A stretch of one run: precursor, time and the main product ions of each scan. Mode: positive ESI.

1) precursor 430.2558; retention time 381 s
97.064 <19>
173.102 <23>
226.930 <19>
230.995 <15>
232.902 <19>
247.239 <21>
298.352 <20>
311.292 <100>
312.290 <63>
364.758 <28>
371.165 <26>
372.196 <20>
373.149 <14>
389.165 <18>

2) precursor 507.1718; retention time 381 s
101.059 <54>
111.035 <53>
112.046 <55>
127.032 <51>
155.066 <100>
203.033 <51>
273.119 <54>
280.767 <55>
371.158 <52>
404.163 <54>
419.168 <53>
421.224 <54>
438.172 <51>
461.184 <63>

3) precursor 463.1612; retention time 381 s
111.044 <58>
130.074 <51>
156.931 <55>
187.092 <84>
200.190 <53>
215.089 <59>
268.065 <66>
289.119 <51>
337.160 <51>
377.195 <100>
378.208 <59>
385.282 <55>
396.870 <61>
419.128 <61>

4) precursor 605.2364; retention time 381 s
128.955 <65>
158.017 <82>
213.100 <63>
280.937 <100>
301.136 <56>
325.263 <61>
397.842 <67>
408.713 <70>
427.177 <53>
449.362 <56>
479.659 <56>
534.362 <65>
554.558 <72>
602.559 <77>

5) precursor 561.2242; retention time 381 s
150.975 <75>
219.119 <71>
278.996 <68>
312.360 <77>
352.191 <100>
366.996 <96>
371.156 <68>
388.941 <62>
393.218 <96>
435.219 <62>
452.151 <80>
464.653 <77>
471.339 <66>
559.132 <66>

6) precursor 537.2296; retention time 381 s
132.984 <69>
146.063 <100>
171.058 <81>
177.100 <73>
252.762 <85>
254.287 <71>
258.912 <85>
289.180 <69>
311.120 <67>
324.244 <88>
371.160 <85>
372.165 <65>
506.281 <77>
535.401 <73>

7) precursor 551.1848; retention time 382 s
111.040 <39>
133.982 <66>
191.071 <66>
201.027 <73>
216.089 <76>
229.154 <65>
263.196 <66>
298.961 <100>
313.176 <56>
371.152 <61>
482.086 <52>
487.085 <50>
548.384 <40>
548.458 <65>

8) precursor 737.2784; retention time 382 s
129.992 <76>
158.959 <69>
234.088 <100>
235.915 <73>
288.922 <92>
291.109 <84>
346.266 <71>
371.169 <94>
387.132 <80>
422.169 <90>
446.216 <76>
576.499 <65>
702.282 <78>
720.340 <78>

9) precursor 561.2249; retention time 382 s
177.012 <39>
230.922 <34>
275.116 <34>
277.087 <32>
280.907 <42>
297.850 <31>
371.154 <100>
394.238 <34>
461.847 <41>
500.280 <36>
528.173 <31>
542.536 <31>
554.047 <36>
558.596 <37>

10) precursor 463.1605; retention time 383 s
127.039 <85>
159.112 <53>
164.944 <58>
165.999 <67>
171.063 <100>
272.239 <50>
362.985 <53>
365.161 <91>
383.151 <85>
385.299 <67>
415.176 <50>
419.189 <54>
460.163 <64>
460.317 <54>

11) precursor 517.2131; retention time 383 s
101.125 <86>
143.017 <58>
156.943 <65>
176.031 <74>
211.129 <74>
269.798 <95>
276.812 <60>
307.933 <67>
313.768 <68>
321.744 <65>
355.145 <84>
374.157 <70>
396.870 <100>
515.240 <58>

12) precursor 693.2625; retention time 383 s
161.023 <27>
175.999 <33>
249.017 <30>
290.141 <31>
311.295 <39>
344.210 <24>
371.158 <100>
374.800 <24>
387.133 <30>
418.191 <25>
514.346 <28>
539.171 <25>
674.301 <24>
690.177 <37>

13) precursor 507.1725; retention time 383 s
105.069 <64>
188.098 <54>
209.156 <55>
218.059 <54>
228.900 <69>
234.069 <55>
234.996 <55>
273.695 <65>
282.273 <64>
337.201 <55>
381.200 <54>
430.325 <58>
446.123 <55>
505.337 <100>

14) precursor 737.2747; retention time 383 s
236.965 <44>
243.946 <47>
270.972 <53>
302.145 <45>
307.856 <45>
387.128 <100>
388.137 <48>
403.247 <47>
454.108 <52>
567.275 <47>
569.101 <60>
592.749 <52>
618.402 <47>
696.970 <70>

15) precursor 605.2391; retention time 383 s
207.034 <100>
226.944 <68>
271.884 <60>
272.909 <96>
331.227 <81>
356.199 <70>
364.902 <60>
371.159 <70>
433.228 <70>
461.359 <74>
537.412 <89>
549.311 <87>
601.299 <64>
603.414 <66>

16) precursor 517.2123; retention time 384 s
105.002 <49>
115.024 <51>
143.012 <54>
167.933 <50>
177.046 <45>
183.956 <53>
229.199 <57>
290.711 <64>
295.020 <64>
349.178 <100>
371.157 <87>
433.257 <47>
447.545 <46>
515.371 <58>

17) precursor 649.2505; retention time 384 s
101.069 <84>
128.955 <81>
132.908 <67>
151.976 <84>
158.959 <72>
226.944 <67>
269.144 <100>
296.971 <100>
305.100 <79>
305.246 <91>
371.161 <76>
539.088 <71>
580.491 <79>
646.489 <72>

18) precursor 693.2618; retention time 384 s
133.080 <56>
226.949 <73>
231.086 <67>
270.976 <55>
337.102 <58>
366.142 <79>
368.840 <59>
371.166 <100>
371.754 <59>
389.164 <55>
437.197 <65>
439.155 <64>
612.950 <70>
637.885 <55>

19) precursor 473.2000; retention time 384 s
111.004 <83>
150.962 <71>
167.080 <90>
175.090 <78>
219.882 <93>
259.117 <74>
260.005 <50>
278.703 <100>
303.170 <71>
305.159 <62>
357.105 <52>
369.130 <53>
433.472 <53>
445.749 <45>

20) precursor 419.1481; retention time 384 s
158.100 <65>
183.848 <80>
203.098 <65>
207.100 <100>
215.116 <81>
227.187 <70>
237.866 <70>
376.130 <41>
417.389 <74>

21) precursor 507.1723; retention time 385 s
127.036 <47>
142.003 <56>
202.036 <42>
204.980 <91>
299.016 <49>
301.976 <49>
339.053 <48>
357.155 <42>
369.161 <47>
371.169 <100>
373.160 <39>
382.982 <42>
452.256 <48>
505.338 <89>

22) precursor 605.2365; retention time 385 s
121.991 <80>
163.892 <100>
177.134 <76>
196.069 <80>
281.995 <82>
299.002 <76>
341.321 <71>
371.167 <80>
391.673 <78>
421.261 <71>
520.226 <73>
602.377 <73>
603.413 <82>
603.516 <76>

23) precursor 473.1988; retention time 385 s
164.990 <80>
167.016 <67>
180.046 <98>
279.937 <65>
301.136 <75>
320.164 <100>
330.130 <55>
339.155 <82>
366.150 <67>
383.176 <65>
418.105 <57>
429.260 <47>
430.283 <84>
471.343 <59>

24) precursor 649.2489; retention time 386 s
133.110 <84>
161.018 <65>
171.010 <80>
177.126 <100>
180.065 <71>
226.935 <69>
240.924 <65>
339.144 <80>
342.904 <67>
521.171 <87>
603.389 <69>
619.392 <71>
646.064 <71>
647.659 <75>

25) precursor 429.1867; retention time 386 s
136.912 <25>
144.937 <72>
195.871 <64>
218.865 <70>
255.157 <100>
261.133 <83>
310.211 <92>
311.293 <92>
312.177 <30>
314.163 <62>
324.326 <70>
356.995 <45>
375.189 <81>
380.858 <85>

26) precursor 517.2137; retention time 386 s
109.002 <77>
137.042 <63>
143.019 <100>
156.945 <84>
283.977 <82>
322.133 <70>
339.225 <71>
347.185 <73>
360.944 <89>
371.171 <61>
419.192 <77>
431.221 <77>
439.026 <54>
515.285 <57>

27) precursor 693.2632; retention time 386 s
133.982 <37>
150.015 <40>
252.873 <44>
274.700 <37>
301.923 <33>
311.295 <39>
363.216 <40>
371.163 <100>
373.145 <43>
375.347 <42>
418.899 <47>
467.837 <47>
518.113 <45>
535.973 <44>

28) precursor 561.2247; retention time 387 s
152.969 <83>
162.997 <87>
249.149 <72>
291.115 <80>
306.851 <76>
325.241 <72>
369.765 <94>
371.154 <96>
386.840 <74>
409.413 <93>
420.126 <81>
462.741 <72>
477.364 <100>
524.780 <72>

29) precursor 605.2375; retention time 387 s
129.863 <59>
266.116 <71>
273.165 <59>
288.892 <62>
301.152 <100>
322.819 <71>
325.226 <76>
338.994 <91>
459.177 <60>
541.146 <67>
557.218 <71>
593.146 <81>
600.683 <62>
603.550 <66>

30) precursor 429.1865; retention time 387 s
128.000 <66>
190.170 <57>
192.101 <27>
234.950 <37>
242.930 <77>
270.013 <55>
280.987 <28>
311.290 <90>
312.301 <100>
314.216 <30>
324.857 <28>
336.339 <44>
339.404 <37>
347.289 <56>

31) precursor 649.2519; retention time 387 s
271.116 <86>
282.149 <67>
325.212 <65>
344.144 <65>
357.139 <68>
360.248 <70>
371.168 <97>
374.800 <65>
378.225 <65>
436.968 <77>
501.112 <70>
506.934 <72>
614.365 <100>
647.446 <72>

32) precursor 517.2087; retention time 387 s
99.086 <73>
133.034 <100>
158.979 <51>
176.993 <54>
251.173 <85>
302.152 <64>
310.200 <73>
322.061 <83>
333.178 <58>
343.221 <64>
443.835 <53>
468.651 <73>
472.333 <59>
515.412 <81>

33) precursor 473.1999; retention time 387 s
126.024 <100>
134.942 <64>
156.012 <63>
182.194 <51>
195.916 <49>
201.126 <53>
278.078 <78>
342.226 <53>
369.142 <44>
384.174 <83>
387.172 <64>
405.164 <63>
407.153 <58>
407.278 <63>

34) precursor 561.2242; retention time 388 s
261.108 <100>
282.280 <70>
285.183 <100>
331.187 <76>
372.158 <86>
385.084 <100>
419.075 <98>
461.270 <90>
485.825 <72>
490.922 <72>
518.032 <82>
544.337 <72>
550.605 <100>
559.057 <80>

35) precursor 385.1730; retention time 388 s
145.103 <72>
207.026 <70>
217.120 <98>
220.893 <9>
233.139 <100>
277.104 <54>
324.330 <53>
329.252 <93>
338.350 <68>
368.328 <30>
369.387 <51>

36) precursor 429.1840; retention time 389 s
154.005 <7>
156.936 <7>
256.258 <37>
259.114 <20>
262.183 <26>
311.298 <100>
321.373 <37>
385.186 <26>
427.362 <29>

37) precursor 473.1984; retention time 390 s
115.905 <100>
172.120 <69>
195.037 <78>
236.861 <63>
257.071 <69>
278.089 <70>
295.201 <81>
315.658 <70>
340.153 <70>
341.208 <81>
347.764 <80>
366.722 <78>
378.818 <81>
471.327 <65>

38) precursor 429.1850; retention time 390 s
210.892 <41>
257.151 <49>
264.162 <44>
271.150 <60>
289.180 <46>
311.297 <100>
312.299 <61>
324.327 <39>
344.222 <53>
363.209 <41>
371.170 <58>
372.150 <65>
386.245 <57>
427.309 <33>

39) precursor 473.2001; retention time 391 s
118.946 <71>
173.060 <67>
200.844 <82>
226.921 <65>
246.745 <65>
304.024 <80>
337.336 <73>
349.165 <100>
369.357 <92>
371.147 <94>
427.218 <90>
448.430 <78>
458.313 <90>
470.053 <71>

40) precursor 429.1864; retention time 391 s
110.104 <51>
145.007 <60>
145.059 <56>
170.091 <32>
279.049 <67>
291.826 <65>
311.291 <100>
312.286 <59>
349.161 <46>
349.187 <60>
351.072 <51>
371.176 <32>
372.169 <52>
373.895 <54>

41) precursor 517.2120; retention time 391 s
115.020 <73>
143.017 <100>
243.120 <48>
243.946 <56>
303.112 <75>
312.842 <55>
328.198 <48>
340.719 <44>
383.169 <73>
408.883 <62>
414.269 <45>
415.213 <51>
473.342 <55>
497.267 <64>

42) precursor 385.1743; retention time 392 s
98.963 <44>
205.043 <100>
214.955 <24>
229.099 <76>
241.033 <66>
269.246 <93>
285.139 <85>
307.193 <63>
324.337 <66>
328.826 <90>
338.368 <76>
383.235 <100>
383.360 <95>

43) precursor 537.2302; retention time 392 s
113.885 <49>
129.985 <67>
227.278 <45>
277.081 <73>
290.050 <100>
329.220 <53>
335.045 <53>
340.888 <65>
371.172 <59>
372.166 <61>
387.957 <69>
451.948 <57>
534.358 <100>
535.343 <63>

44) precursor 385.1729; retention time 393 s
182.031 <93>
187.915 <91>
189.129 <100>
196.926 <80>
271.137 <77>
284.787 <86>
357.154 <70>
383.274 <86>

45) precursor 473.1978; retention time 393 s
119.083 <81>
161.064 <100>
172.113 <65>
184.883 <54>
189.129 <90>
248.867 <56>
351.128 <54>
357.195 <83>
388.180 <77>
400.125 <52>
424.183 <48>
426.137 <46>

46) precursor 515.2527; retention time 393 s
115.026 <72>
135.062 <58>
143.012 <77>
183.096 <51>
210.959 <100>
226.951 <70>
243.937 <82>
271.130 <75>
313.011 <81>
341.057 <75>
369.227 <65>
387.149 <77>
407.339 <56>
512.741 <63>

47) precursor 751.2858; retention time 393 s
116.066 <98>
188.046 <90>
240.952 <79>
301.136 <81>
336.007 <98>
361.277 <75>
382.869 <81>
382.906 <100>
424.286 <94>
449.303 <85>
500.890 <94>
666.038 <81>
677.665 <85>
748.309 <83>

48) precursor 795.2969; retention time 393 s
144.841 <58>
156.941 <85>
158.957 <77>
184.881 <73>
343.115 <77>
344.872 <69>
357.143 <100>
424.110 <65>
455.165 <71>
496.118 <65>
578.039 <65>
648.040 <69>
705.477 <75>
710.932 <85>

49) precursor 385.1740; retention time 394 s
111.038 <71>
133.025 <90>
149.979 <76>
151.903 <100>
154.002 <59>
187.090 <65>
197.189 <76>
248.001 <71>
266.220 <80>
274.852 <76>
298.294 <80>
302.073 <67>
324.323 <71>
343.240 <37>

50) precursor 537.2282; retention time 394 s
131.070 <52>
147.037 <72>
184.886 <59>
237.216 <100>
237.962 <81>
243.117 <59>
261.140 <73>
309.192 <64>
311.253 <69>
376.826 <97>
395.175 <53>
452.109 <50>
479.489 <52>
505.789 <63>

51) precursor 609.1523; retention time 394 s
243.021 <80>
323.854 <78>
367.080 <76>
371.165 <86>
426.794 <84>
437.939 <92>
443.022 <76>
457.188 <86>
466.225 <73>
466.530 <100>
505.511 <75>
540.383 <75>
565.111 <78>
605.424 <88>

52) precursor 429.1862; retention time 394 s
162.941 <86>
236.999 <73>
310.285 <80>
311.284 <89>
312.283 <68>
312.311 <84>
316.719 <77>
324.316 <73>
333.382 <50>
338.075 <86>
382.982 <66>
389.047 <84>
389.173 <100>
410.147 <86>

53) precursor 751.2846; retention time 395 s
123.037 <100>
133.984 <88>
221.059 <92>
294.907 <71>
310.316 <90>
310.825 <88>
320.866 <86>
377.239 <82>
391.295 <98>
438.235 <77>
527.246 <80>
615.452 <75>
672.716 <88>
749.027 <75>

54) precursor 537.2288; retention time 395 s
98.971 <65>
128.955 <87>
132.963 <100>
195.009 <85>
223.060 <73>
225.107 <60>
233.066 <78>
246.158 <72>
249.111 <60>
312.216 <63>
402.225 <60>
433.224 <60>
495.328 <80>
510.782 <82>

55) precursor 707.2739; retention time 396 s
177.091 <62>
177.113 <78>
189.983 <84>
219.098 <88>
235.017 <64>
243.942 <100>
256.226 <71>
311.312 <65>
325.291 <93>
332.873 <65>
359.210 <69>
417.190 <76>
433.216 <69>
700.526 <71>

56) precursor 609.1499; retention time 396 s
107.964 <62>
133.002 <63>
154.015 <53>
156.077 <79>
184.891 <68>
284.927 <53>
292.897 <57>
301.146 <62>
321.255 <65>
340.985 <66>
371.164 <100>
407.105 <54>
607.311 <53>
607.405 <51>

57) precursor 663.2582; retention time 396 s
205.100 <83>
226.944 <61>
301.160 <76>
309.200 <100>
359.206 <89>
377.186 <61>
390.300 <65>
391.209 <65>
393.957 <70>
420.975 <77>
481.257 <65>
487.330 <68>
629.184 <68>
661.478 <65>

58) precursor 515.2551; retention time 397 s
107.966 <83>
115.026 <58>
136.061 <65>
143.012 <85>
179.033 <73>
179.102 <83>
226.956 <60>
230.149 <56>
237.100 <79>
259.101 <60>
296.228 <100>
311.281 <90>
399.165 <65>
455.335 <62>

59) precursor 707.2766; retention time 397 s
147.082 <100>
217.088 <81>
222.998 <77>
226.941 <62>
273.152 <67>
367.195 <73>
371.158 <62>
383.212 <98>
477.130 <67>
481.375 <73>
538.390 <54>
547.382 <62>
590.523 <65>
629.359 <90>

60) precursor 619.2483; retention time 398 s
129.994 <91>
155.108 <82>
168.940 <83>
185.888 <70>
215.084 <74>
240.955 <74>
241.926 <76>
284.870 <100>
298.930 <72>
339.192 <83>
347.018 <96>
411.131 <72>
545.391 <74>
561.719 <82>

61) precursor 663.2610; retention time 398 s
162.943 <70>
226.905 <100>
252.879 <80>
260.934 <89>
274.005 <93>
277.919 <67>
311.295 <74>
337.179 <96>
385.178 <70>
391.894 <93>
431.788 <96>
449.864 <98>
519.283 <74>
537.310 <96>

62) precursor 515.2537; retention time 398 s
107.964 <36>
115.020 <42>
121.868 <42>
143.019 <100>
187.204 <32>
242.001 <42>
248.126 <34>
297.030 <33>
371.145 <45>
373.169 <29>
430.155 <30>
457.188 <30>
513.345 <20>

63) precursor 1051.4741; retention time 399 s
226.935 <8>
269.971 <12>
478.165 <8>
482.422 <8>
535.061 <13>
537.006 <9>
537.091 <8>
537.392 <100>
537.775 <10>
538.391 <44>
539.404 <8>
576.829 <8>
632.884 <8>
658.094 <9>

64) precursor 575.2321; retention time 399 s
115.032 <76>
205.965 <100>
235.097 <88>
244.898 <62>
257.975 <71>
326.671 <69>
332.873 <60>
381.084 <95>
387.157 <79>
393.203 <62>
428.111 <64>
471.231 <67>
504.661 <67>
557.679 <65>

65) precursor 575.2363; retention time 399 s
187.108 <81>
199.892 <81>
214.034 <78>
220.920 <78>
288.101 <83>
299.195 <79>
327.942 <69>
328.133 <98>
341.068 <74>
351.284 <100>
421.286 <74>
509.020 <78>
546.456 <86>
573.378 <71>

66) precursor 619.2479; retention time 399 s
128.955 <69>
172.092 <96>
193.082 <81>
199.113 <69>
226.950 <98>
240.955 <77>
333.000 <81>
398.664 <65>
537.417 <71>
551.861 <85>
572.306 <77>
577.350 <65>
614.469 <100>
617.309 <79>

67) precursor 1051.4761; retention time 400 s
128.950 <9>
373.118 <9>
447.272 <8>
460.829 <9>
511.304 <8>
517.130 <7>
526.167 <7>
537.393 <100>
538.395 <62>
538.741 <8>
539.392 <12>
540.393 <9>
608.857 <9>
907.261 <7>

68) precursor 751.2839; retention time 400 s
135.007 <95>
185.102 <81>
191.110 <65>
313.173 <61>
385.924 <86>
390.316 <100>
398.100 <61>
411.930 <75>
438.822 <60>
559.782 <79>
579.983 <65>
605.821 <91>
742.000 <88>
749.555 <67>

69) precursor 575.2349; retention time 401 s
158.964 <60>
218.154 <60>
240.958 <100>
242.915 <69>
242.946 <66>
244.042 <59>
273.139 <58>
425.886 <55>
445.955 <74>
478.888 <66>
487.322 <81>
535.891 <71>
571.459 <61>
573.429 <56>

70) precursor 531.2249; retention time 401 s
247.935 <63>
302.204 <66>
315.972 <80>
341.425 <64>
342.363 <67>
347.338 <75>
413.297 <64>
429.277 <61>
439.064 <69>
506.303 <86>
515.331 <67>
521.671 <75>
529.366 <61>
529.417 <100>

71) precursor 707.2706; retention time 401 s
118.090 <82>
179.036 <74>
283.086 <80>
308.901 <96>
316.918 <80>
330.242 <98>
357.786 <76>
449.835 <78>
525.428 <78>
538.377 <76>
544.095 <78>
579.198 <90>
595.408 <100>
705.440 <74>

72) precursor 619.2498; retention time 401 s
195.117 <44>
199.099 <70>
240.960 <100>
242.952 <44>
243.958 <48>
252.155 <50>
260.089 <43>
312.758 <55>
419.266 <49>
454.804 <48>
476.348 <44>
515.277 <48>
580.328 <47>
582.406 <49>

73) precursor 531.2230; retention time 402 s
98.106 <56>
104.999 <100>
262.760 <38>
276.899 <52>
299.257 <39>
349.199 <84>
360.445 <40>
393.373 <43>
459.357 <40>
476.205 <47>
477.517 <38>
483.424 <39>
483.932 <60>
524.257 <40>

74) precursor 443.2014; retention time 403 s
112.897 <79>
191.978 <96>
203.945 <90>
204.073 <87>
221.106 <88>
233.154 <100>
276.971 <56>
285.284 <94>
311.299 <65>
327.305 <62>
332.271 <60>
339.163 <77>
357.143 <75>
373.184 <67>

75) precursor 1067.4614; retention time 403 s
129.983 <53>
222.164 <38>
226.945 <41>
265.957 <39>
311.120 <40>
313.180 <100>
371.160 <40>
402.920 <46>
511.624 <41>
551.413 <42>
553.349 <69>
553.392 <100>
656.294 <41>
665.832 <49>

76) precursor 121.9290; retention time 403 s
106.059 <100>
107.074 <77>
108.082 <66>

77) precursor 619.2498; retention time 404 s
226.946 <77>
239.164 <79>
263.186 <87>
265.834 <92>
275.120 <79>
304.822 <89>
369.827 <85>
371.839 <83>
448.919 <100>
480.366 <79>
538.372 <83>
585.672 <83>
608.809 <92>
616.360 <85>

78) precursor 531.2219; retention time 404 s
99.120 <88>
104.998 <82>
143.015 <90>
157.058 <75>
199.158 <100>
201.112 <98>
292.836 <75>
345.204 <73>
349.898 <75>
355.058 <90>
432.794 <73>
487.318 <73>
529.304 <73>
529.378 <78>

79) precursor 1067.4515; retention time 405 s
226.952 <32>
236.102 <26>
311.924 <24>
313.176 <56>
339.130 <27>
471.141 <36>
491.223 <32>
534.155 <28>
547.075 <27>
551.988 <27>
553.384 <100>
637.770 <26>
880.628 <29>
927.311 <27>

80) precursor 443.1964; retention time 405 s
107.970 <86>
126.828 <40>
165.067 <66>
184.888 <74>
198.098 <76>
262.044 <34>
262.128 <86>
342.230 <100>
344.428 <72>
347.174 <52>
385.178 <66>
399.734 <78>
429.199 <52>
440.450 <40>

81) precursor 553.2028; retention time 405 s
115.965 <33>
119.957 <40>
129.052 <50>
184.886 <30>
218.957 <36>
255.243 <30>
313.178 <100>
382.932 <39>
385.178 <89>
450.320 <29>
504.362 <46>
527.886 <29>
551.198 <46>
551.648 <37>

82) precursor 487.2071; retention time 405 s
132.079 <79>
197.091 <79>
217.123 <94>
249.187 <70>
282.166 <100>
287.173 <60>
319.118 <68>
321.994 <89>
365.150 <60>
373.176 <77>
376.316 <68>
385.186 <60>
443.257 <75>
485.334 <66>

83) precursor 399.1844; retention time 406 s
190.132 <9>
208.924 <9>
233.942 <88>
267.117 <69>
283.709 <17>
285.126 <28>
286.320 <100>
291.829 <40>
309.342 <69>
311.292 <55>
327.150 <64>
338.258 <74>

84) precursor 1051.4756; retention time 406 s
338.394 <6>
342.079 <5>
369.226 <5>
385.178 <7>
466.727 <6>
502.187 <7>
536.776 <5>
537.393 <100>
538.398 <44>
538.645 <5>
539.391 <20>
541.401 <6>
824.835 <5>
838.893 <5>

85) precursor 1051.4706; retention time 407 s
113.980 <6>
146.065 <5>
331.962 <5>
363.186 <4>
382.756 <4>
453.205 <4>
522.781 <4>
528.439 <5>
537.047 <5>
537.392 <100>
537.534 <5>
538.392 <52>
539.392 <15>
540.402 <4>

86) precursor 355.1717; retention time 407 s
106.074 <100>
143.086 <95>
272.331 <30>

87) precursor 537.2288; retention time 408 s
133.011 <87>
151.116 <77>
162.033 <75>
184.888 <65>
186.910 <75>
204.963 <85>
255.243 <79>
321.397 <100>
385.168 <77>
488.662 <100>
504.321 <92>
516.859 <71>
534.375 <81>
537.232 <75>

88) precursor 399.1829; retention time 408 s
126.983 <88>
147.114 <93>
173.128 <84>
205.962 <77>
257.090 <26>
258.218 <51>
283.267 <74>
311.267 <51>
379.132 <100>
397.334 <95>

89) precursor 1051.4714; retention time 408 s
231.937 <2>
241.926 <3>
357.135 <2>
387.286 <3>
387.423 <2>
427.839 <2>
484.308 <2>
537.391 <100>
538.164 <3>
538.396 <25>
539.397 <11>
540.419 <2>
612.128 <2>
747.355 <2>

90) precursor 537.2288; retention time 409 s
158.964 <96>
195.062 <100>
261.835 <80>
291.017 <78>
309.283 <86>
323.972 <76>
369.207 <73>
385.186 <71>
399.261 <76>
434.153 <71>
449.003 <80>
471.685 <92>
513.945 <94>
514.626 <88>

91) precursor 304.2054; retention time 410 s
185.102 <100>
212.230 <65>
212.781 <31>
258.279 <31>

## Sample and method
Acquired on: maXis
Preparation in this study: Compounds diluted from 10 mM DMSO stock to 10 µM in methanol; Kinetex C18 column, 7 min water-acetonitrile gradient with 0.1% formic acid; maXis qTOF, positive ESI, data-dependent MS/MS.
Method: Bruker maXis qTOF, positive ESI, C18 reversed phase LC-MS/MS
Run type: standard
Material: natural product library compound MLS001075556
Data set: NIH Natural Products Library
